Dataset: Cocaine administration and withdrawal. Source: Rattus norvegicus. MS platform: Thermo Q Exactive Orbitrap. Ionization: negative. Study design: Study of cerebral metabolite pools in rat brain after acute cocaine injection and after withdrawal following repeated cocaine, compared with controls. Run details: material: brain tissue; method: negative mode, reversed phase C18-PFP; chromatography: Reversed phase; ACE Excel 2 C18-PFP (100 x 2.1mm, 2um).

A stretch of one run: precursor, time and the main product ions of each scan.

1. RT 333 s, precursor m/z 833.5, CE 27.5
{"data": [[553.2, 100], [391.3, 63], [255.3, 37], [699.6, 30], [577.3, 25], [279.3, 24], [554.3, 24], [741.7, 23], [571.3, 21], [241.1, 17], [392.3, 16], [297.1, 14], [700.6, 14], [742.7, 13], [415.3, 11], [256.2, 8], [743.8, 8], [701.7, 5], [578.3, 4], [572.4, 4], [409.2, 3], [280.1, 3], [595.3, 3], [474.4, 2], [315.1, 2], [815.8, 2], [771.7, 2], [671.4, 1]]}

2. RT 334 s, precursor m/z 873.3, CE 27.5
{"data": [[726.7, 100], [741.6, 84], [752.7, 11], [811.8, 9], [782.5, 4], [595.4, 3], [571.3, 3], [797.7, 2], [812.8, 2], [813.6, 2], [796.5, 2], [407.1, 1], [800.6, 1], [801.4, 1], [752.1, 1], [753.6, 1], [811.1, 1]]}

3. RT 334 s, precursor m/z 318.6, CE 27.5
{"data": [[298.5, 100], [299.5, 18], [297.6, 15], [285.1, 7], [273.1, 5], [304.2, 5], [318.8, 4], [289.1, 4], [260.3, 2], [303.1, 2], [219.0, 2], [263.2, 1], [165.1, 1], [274.5, 1], [291.2, 1]]}

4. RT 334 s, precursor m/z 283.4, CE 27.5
{"data": [[283.3, 100], [265.2, 68], [266.4, 11], [174.1, 6], [189.0, 6], [199.1, 5], [211.0, 5], [239.5, 5], [163.3, 4], [212.0, 3], [169.1, 3], [254.4, 3], [86.8, 3], [213.2, 3], [253.1, 2], [135.1, 2], [250.3, 2], [164.9, 2], [133.0, 2], [203.0, 2], [251.1, 2], [180.3, 1], [157.0, 1], [197.3, 1], [151.1, 1], [82.9, 1], [227.2, 1], [224.1, 1]]}

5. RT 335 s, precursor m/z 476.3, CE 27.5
{"data": [[279.2, 100], [280.2, 6], [196.1, 2], [214.0, 1]]}

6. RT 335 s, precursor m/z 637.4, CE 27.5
{"data": [[505.4, 100], [506.4, 30], [318.5, 23], [317.4, 21], [588.7, 12], [352.4, 8], [604.7, 7], [295.3, 6], [605.7, 6], [367.4, 6], [620.7, 5], [637.4, 4], [606.6, 4], [355.5, 4], [380.5, 4], [539.8, 3], [620.0, 3], [378.5, 3], [337.3, 3], [396.5, 3], [618.8, 3], [298.4, 3], [623.5, 3], [354.5, 2], [418.0, 2], [316.5, 2], [340.9, 2], [381.6, 2]]}

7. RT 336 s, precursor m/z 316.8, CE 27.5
{"data": [[297.5, 100], [296.6, 25], [285.1, 15], [298.5, 9], [141.3, 1]]}

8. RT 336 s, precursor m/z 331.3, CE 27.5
{"data": [[313.3, 100], [314.3, 25], [331.4, 5]]}

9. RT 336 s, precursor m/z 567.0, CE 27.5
{"data": [[549.5, 100], [522.8, 86], [524.7, 84], [547.6, 70], [522.0, 69], [538.7, 69], [511.4, 56], [550.3, 53], [480.5, 38], [368.7, 35], [283.5, 31], [253.6, 29], [565.4, 27], [313.3, 26], [452.6, 23], [539.6, 23], [530.5, 21], [468.6, 19], [540.6, 19], [443.7, 17], [297.3, 17], [346.9, 14], [434.5, 14], [385.4, 14], [431.3, 14], [301.3, 13], [523.8, 12], [519.9, 12]]}

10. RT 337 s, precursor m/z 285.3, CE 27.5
{"data": [[266.3, 100], [285.5, 12], [267.3, 8], [210.1, 1]]}

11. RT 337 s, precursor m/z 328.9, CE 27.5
{"data": [[311.2, 100], [283.3, 82], [313.3, 5], [285.3, 4], [297.3, 3], [309.2, 3], [284.2, 2], [296.1, 2], [271.2, 2], [327.3, 2], [312.2, 2], [293.4, 2], [253.1, 1], [249.2, 1], [272.2, 1], [295.2, 1]]}

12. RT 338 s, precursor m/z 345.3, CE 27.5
{"data": [[313.3, 100], [314.3, 21], [331.3, 5], [332.4, 1], [327.3, 1]]}

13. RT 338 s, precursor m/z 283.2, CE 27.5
{"data": [[283.4, 100], [265.4, 59], [266.4, 15], [199.2, 4], [174.8, 2], [135.0, 1], [251.1, 1]]}

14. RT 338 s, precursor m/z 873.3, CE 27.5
{"data": [[741.7, 100], [726.7, 20], [752.7, 3], [811.8, 2], [812.8, 1], [797.5, 1], [813.7, 1], [752.0, 1], [799.9, 1]]}

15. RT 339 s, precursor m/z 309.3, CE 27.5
{"data": [[291.2, 100], [309.3, 43], [292.2, 18], [253.3, 5], [135.3, 5], [265.4, 4], [179.1, 4], [245.4, 4], [134.6, 4], [219.3, 3], [276.5, 3], [293.3, 3], [234.3, 3], [153.2, 3], [233.6, 3], [264.1, 3], [225.4, 2], [281.3, 2], [267.4, 2], [211.3, 1], [155.3, 1], [235.2, 1], [196.1, 1], [236.7, 1]]}

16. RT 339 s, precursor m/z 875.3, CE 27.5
{"data": [[726.6, 100], [727.7, 38], [741.7, 35], [742.7, 17], [752.7, 13], [743.7, 8], [753.6, 7], [811.7, 4], [812.8, 2], [797.7, 2], [754.5, 1]]}

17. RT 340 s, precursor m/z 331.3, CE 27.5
{"data": [[313.2, 100], [314.3, 21], [331.3, 5]]}

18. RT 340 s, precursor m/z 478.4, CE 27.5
{"data": [[281.2, 100], [282.2, 5], [214.1, 1]]}

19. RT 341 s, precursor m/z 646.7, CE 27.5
{"data": [[390.5, 100], [616.6, 87], [627.6, 65], [365.4, 53], [628.6, 38], [364.3, 37], [617.7, 34], [614.6, 29], [391.5, 26], [406.4, 22], [263.3, 22], [629.6, 16], [392.5, 15], [347.4, 15], [598.7, 14], [615.6, 14], [366.5, 13], [367.4, 9], [237.3, 8], [407.5, 5], [599.7, 4], [349.4, 4], [298.2, 3], [348.5, 3], [261.3, 3], [393.6, 3], [264.4, 3], [408.6, 2]]}

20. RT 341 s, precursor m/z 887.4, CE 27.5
{"data": [[824.6, 100], [765.6, 99], [826.7, 75], [825.7, 70], [726.7, 69], [580.3, 60], [581.4, 58], [739.6, 50], [740.7, 40], [417.4, 37], [827.6, 36], [828.5, 31], [766.8, 31], [579.3, 30], [738.8, 29], [282.2, 27], [281.3, 26], [418.4, 25], [764.7, 20], [582.5, 17], [836.8, 17], [283.2, 17], [809.6, 16], [297.0, 15], [603.4, 14], [598.9, 13], [436.3, 13], [814.1, 12]]}

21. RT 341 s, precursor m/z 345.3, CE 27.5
{"data": [[313.3, 100], [314.4, 24], [331.3, 5], [332.3, 1], [327.3, 1]]}

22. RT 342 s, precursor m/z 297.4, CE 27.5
{"data": [[279.2, 100], [282.1, 49], [183.1, 42], [281.0, 37], [297.1, 34], [280.2, 28], [184.0, 22], [253.2, 20], [294.4, 12], [197.2, 10], [278.6, 8], [205.1, 7], [170.0, 7], [171.0, 7], [225.7, 6], [264.2, 6], [252.1, 6], [217.2, 6], [215.4, 6], [267.3, 5], [184.9, 5], [242.2, 5], [269.3, 5], [199.2, 4], [251.2, 4], [254.2, 4], [255.2, 4], [292.4, 4]]}

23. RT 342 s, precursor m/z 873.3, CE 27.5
{"data": [[741.7, 100], [726.7, 21], [811.7, 3], [752.7, 3], [812.6, 2], [797.6, 2], [813.8, 1], [751.9, 1]]}

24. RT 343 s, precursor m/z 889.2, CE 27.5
{"data": [[726.7, 100], [727.7, 27], [740.6, 11], [752.7, 8], [741.6, 7], [767.6, 6], [826.6, 6], [811.5, 4], [766.6, 3], [753.7, 3], [827.7, 2], [768.6, 2], [825.5, 2], [810.4, 2], [829.8, 1]]}

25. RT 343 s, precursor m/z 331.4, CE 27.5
{"data": [[313.3, 100], [314.4, 23], [331.3, 5]]}

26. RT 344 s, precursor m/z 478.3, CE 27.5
{"data": [[281.2, 100], [282.3, 3], [196.0, 2]]}

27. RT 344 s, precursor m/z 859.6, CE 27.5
{"data": [[579.3, 100], [281.2, 82], [417.2, 61], [577.3, 27], [797.7, 24], [580.4, 22], [597.4, 21], [279.2, 19], [798.7, 18], [799.7, 18], [282.3, 13], [297.1, 13], [415.3, 12], [418.2, 9], [241.0, 7], [315.0, 3], [598.4, 3], [435.3, 3], [595.3, 2], [414.7, 1], [698.6, 1], [697.7, 1], [727.5, 1], [298.2, 1]]}

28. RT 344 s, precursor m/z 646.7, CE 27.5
{"data": [[390.4, 100], [616.7, 84], [627.6, 73], [365.4, 56], [617.8, 41], [628.6, 40], [614.6, 38], [364.4, 36], [391.4, 28], [263.2, 22], [615.9, 21], [406.4, 20], [366.4, 17], [629.7, 16], [598.7, 15], [392.5, 14], [347.3, 11], [367.4, 8], [407.5, 7], [237.2, 6], [599.6, 6], [393.6, 4], [261.3, 4], [408.5, 3], [348.5, 3], [264.3, 3], [388.4, 2], [363.5, 2]]}

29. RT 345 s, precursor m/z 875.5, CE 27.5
{"data": [[726.6, 100], [741.7, 93], [727.7, 89], [742.7, 47], [728.6, 18], [743.7, 17], [753.6, 12], [752.6, 12], [812.6, 5], [811.7, 5], [754.7, 4], [798.6, 4], [739.5, 3], [813.7, 2], [797.6, 2], [714.2, 1], [838.6, 1], [457.2, 1]]}

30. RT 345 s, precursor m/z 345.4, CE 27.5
{"data": [[313.3, 100], [314.3, 21], [331.3, 5], [327.4, 1], [332.3, 1]]}

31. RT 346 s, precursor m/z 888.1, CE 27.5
{"data": [[726.7, 100], [824.6, 12], [826.6, 12], [766.6, 10], [740.7, 9], [740.0, 8], [752.7, 8], [765.5, 7], [811.7, 6], [825.6, 4], [828.6, 4], [827.6, 2], [842.7, 2], [852.4, 2], [868.5, 2], [669.7, 2], [810.7, 2], [581.1, 1], [812.4, 1], [886.3, 1], [870.5, 1], [829.7, 1], [843.8, 1], [796.5, 1], [832.2, 1], [505.7, 1]]}

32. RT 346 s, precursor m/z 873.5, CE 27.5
{"data": [[741.7, 100], [726.7, 53], [742.7, 14], [752.5, 7], [811.6, 4], [567.4, 2], [812.6, 2], [797.8, 1], [801.5, 1], [753.6, 1]]}

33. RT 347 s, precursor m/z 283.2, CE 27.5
{"data": [[265.2, 100], [174.1, 51], [199.1, 30], [187.1, 29], [263.1, 16], [158.9, 12], [135.0, 12], [189.1, 10], [266.4, 9], [83.1, 9], [163.1, 8], [161.1, 7], [255.3, 7], [173.1, 6], [109.0, 6], [214.2, 5], [203.2, 5], [175.1, 5], [183.1, 5], [283.4, 4], [155.0, 4], [264.6, 4], [185.2, 4], [169.1, 4], [147.2, 4], [227.2, 4], [137.2, 3], [146.1, 3]]}

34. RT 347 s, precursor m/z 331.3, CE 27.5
{"data": [[313.3, 100], [314.3, 14], [331.3, 3]]}

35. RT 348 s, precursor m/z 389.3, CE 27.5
{"data": [[297.2, 100], [315.2, 74], [271.2, 3], [191.1, 1], [147.1, 1]]}

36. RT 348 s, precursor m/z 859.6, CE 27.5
{"data": [[579.4, 100], [281.3, 70], [417.2, 49], [577.3, 22], [597.4, 21], [799.9, 20], [797.7, 19], [580.4, 18], [279.3, 16], [798.8, 13], [297.1, 13], [418.4, 12], [415.3, 11], [241.1, 10], [280.6, 9], [282.3, 8], [578.4, 7], [598.3, 5], [416.6, 4], [595.3, 4], [435.1, 3], [727.7, 2], [811.6, 2], [698.5, 2], [712.7, 1], [680.4, 1], [728.8, 1], [241.9, 1]]}

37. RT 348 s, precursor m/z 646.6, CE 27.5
{"data": [[390.4, 100], [627.6, 88], [616.7, 86], [365.4, 55], [628.6, 49], [364.4, 36], [614.7, 35], [617.7, 35], [263.2, 23], [615.8, 22], [406.4, 22], [391.4, 21], [392.4, 20], [366.4, 18], [629.6, 17], [598.7, 15], [347.3, 11], [367.4, 9], [237.3, 7], [599.8, 6], [349.5, 5], [261.2, 4], [407.5, 4], [393.5, 4], [408.4, 4], [348.5, 3], [264.3, 3], [368.5, 3]]}

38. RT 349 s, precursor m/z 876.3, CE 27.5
{"data": [[728.7, 100], [727.7, 58], [714.5, 33], [742.7, 31], [754.7, 16], [726.8, 15], [743.7, 13], [741.7, 10], [753.7, 8], [744.6, 5], [812.8, 4], [798.5, 4], [813.8, 4], [799.7, 3], [739.5, 2], [740.6, 2], [755.6, 2], [281.3, 2], [825.8, 2], [838.6, 2], [797.5, 1], [828.4, 1], [729.6, 1], [826.7, 1], [253.3, 1]]}

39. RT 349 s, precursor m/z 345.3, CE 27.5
{"data": [[313.2, 100], [314.3, 17], [331.3, 4], [327.2, 1]]}

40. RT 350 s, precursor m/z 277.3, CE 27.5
{"data": [[233.2, 100], [259.1, 28], [260.3, 5], [234.1, 4], [179.2, 3], [257.2, 2], [275.4, 2], [191.1, 2], [205.2, 2], [261.2, 2]]}

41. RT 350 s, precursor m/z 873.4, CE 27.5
{"data": [[741.6, 100], [726.6, 20], [567.2, 6], [405.3, 3], [811.7, 3], [752.6, 3], [269.4, 2], [812.7, 1], [742.3, 1], [568.4, 1], [601.4, 1], [585.3, 1]]}

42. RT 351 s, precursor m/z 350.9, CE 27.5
{"data": [[277.3, 100], [233.2, 98], [335.2, 64], [336.3, 51], [259.3, 25], [337.3, 8], [351.2, 6], [323.2, 4], [321.3, 3], [307.2, 3], [294.1, 2], [318.4, 2], [310.2, 2], [317.4, 2], [332.3, 2], [289.1, 1], [330.3, 1], [134.9, 1]]}

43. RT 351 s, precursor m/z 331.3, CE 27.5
{"data": [[313.4, 100], [314.4, 16], [331.3, 4]]}

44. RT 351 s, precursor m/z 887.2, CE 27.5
{"data": [[824.5, 100], [826.6, 95], [825.7, 88], [765.6, 64], [764.7, 45], [827.7, 40], [823.6, 36], [739.7, 31], [568.2, 29], [814.2, 27], [832.2, 25], [738.4, 25], [766.5, 25], [828.7, 22], [547.1, 17], [835.5, 16], [887.4, 14], [836.5, 13], [862.5, 12], [569.4, 12], [425.8, 11], [833.0, 10], [776.8, 9], [795.4, 9], [730.7, 8], [809.5, 8], [843.3, 8], [516.6, 7]]}

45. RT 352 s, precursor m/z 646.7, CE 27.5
{"data": [[390.4, 100], [616.7, 83], [627.6, 73], [365.4, 53], [628.6, 40], [614.5, 36], [617.7, 33], [364.3, 28], [263.2, 24], [391.5, 20], [406.5, 20], [629.7, 17], [598.7, 16], [392.5, 15], [615.6, 14], [366.4, 14], [367.4, 11], [347.3, 10], [599.8, 7], [237.2, 5], [261.4, 5], [393.5, 5], [407.4, 5], [408.4, 4], [264.1, 2], [348.4, 2], [349.3, 2], [298.2, 2]]}

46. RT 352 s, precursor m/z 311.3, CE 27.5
{"data": [[293.3, 100], [311.2, 29], [182.9, 19], [294.4, 19], [247.3, 9], [292.7, 8], [183.9, 7], [189.0, 3], [221.0, 2], [268.2, 2], [220.2, 2], [171.0, 1], [234.9, 1], [283.1, 1]]}

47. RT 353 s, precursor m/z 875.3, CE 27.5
{"data": [[726.7, 100], [741.6, 66], [727.6, 54], [742.7, 35], [752.7, 14], [743.8, 13], [753.7, 8], [811.8, 4], [728.6, 4], [812.8, 4], [798.8, 3], [739.6, 2], [797.6, 2], [754.5, 1], [855.2, 1], [714.4, 1], [828.2, 1], [796.4, 1], [713.6, 1]]}

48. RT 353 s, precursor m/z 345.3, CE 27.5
{"data": [[313.3, 100], [314.3, 14], [331.3, 4]]}

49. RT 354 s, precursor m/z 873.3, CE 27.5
{"data": [[741.7, 100], [726.7, 21], [567.3, 9], [405.2, 4], [752.7, 3], [811.8, 2], [797.7, 2], [585.3, 2], [269.3, 2], [800.7, 2], [801.8, 1], [406.3, 1]]}

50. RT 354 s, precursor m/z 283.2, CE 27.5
{"data": [[283.3, 100], [265.3, 100], [266.2, 17], [174.0, 10], [211.4, 10], [264.4, 9], [187.3, 7], [240.2, 6], [250.2, 6], [162.9, 5], [198.9, 5], [226.9, 3], [179.3, 3], [190.3, 3], [226.0, 3], [253.5, 3], [256.1, 3], [135.2, 3], [224.9, 3], [252.0, 2], [239.1, 2], [83.0, 2], [238.1, 2], [159.2, 2], [133.0, 2], [198.0, 2], [219.9, 2], [109.0, 2]]}

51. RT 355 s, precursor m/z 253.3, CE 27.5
{"data": [[253.2, 100], [235.3, 24], [236.2, 3], [209.2, 1], [233.5, 1], [221.2, 1], [205.9, 1], [127.0, 1], [238.2, 1], [216.2, 1]]}
